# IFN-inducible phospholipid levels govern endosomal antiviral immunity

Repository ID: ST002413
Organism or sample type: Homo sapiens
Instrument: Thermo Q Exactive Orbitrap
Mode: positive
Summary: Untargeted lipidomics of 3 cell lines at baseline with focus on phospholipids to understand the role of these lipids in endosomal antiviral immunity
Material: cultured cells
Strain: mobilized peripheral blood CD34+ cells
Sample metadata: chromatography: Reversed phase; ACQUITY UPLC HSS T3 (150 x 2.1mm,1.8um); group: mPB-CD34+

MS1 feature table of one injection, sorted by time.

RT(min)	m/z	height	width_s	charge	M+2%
1.11	328.936	2.9e6	10	-	-
1.11	366.892	9.2e5	8	-	-
1.11	702.974	6.9e5	6	-	-
1.11	204.922	4.4e5	12	-	-
1.11	590.917	3.2e5	5	-	-
1.11	567.990	2.8e5	6	-	-
1.11	746.918	2.5e5	5	-	-
1.11	608.989	2.3e5	3	-	-
1.11	554.943	2.2e5	4	-	-
1.11	500.908	1.9e5	3	-	-
1.11	634.882	1.9e5	5	-	-
1.11	478.926	1.8e5	5	-	-
1.11	246.933	3.2e6	11	-	-
1.11	456.965	1.2e6	6	-	-
1.11	538.969	1.2e6	7	-	-
1.11	374.962	1.2e6	6	1	-
1.11	620.971	8.9e5	8	1	-
1.11	344.910	5.6e5	6	-	-
1.11	470.877	3.6e5	6	-	-
1.11	552.879	3.1e5	6	-	-
1.11	344.985	2.6e5	5	-	-
1.11	336.902	2.5e5	5	-	-
1.11	472.940	2.0e5	3	-	-
1.11	716.885	1.6e5	4	-	-
1.11	477.030	1.6e5	5	-	-
1.11	418.906	1.4e5	3	-	-
1.13	292.959	2.3e6	5	1	-
1.13	128.954	1.3e6	6	-	-
1.13	284.889	1.3e6	7	-	-
1.13	180.904	1.2e6	7	-	-
1.13	306.871	5.4e5	6	-	-
1.13	388.873	5.1e5	5	-	-
1.13	531.002	5.1e5	3	-	-
1.13	390.994	3.8e5	5	-	-
1.13	308.933	3.6e5	5	-	-
1.13	613.005	3.2e5	3	-	-
1.13	183.975	2.7e5	6	1	-
1.13	390.937	1.8e5	3	-	-
1.13	413.017	1.8e5	3	-	-
1.13	472.997	1.8e5	3	-	-
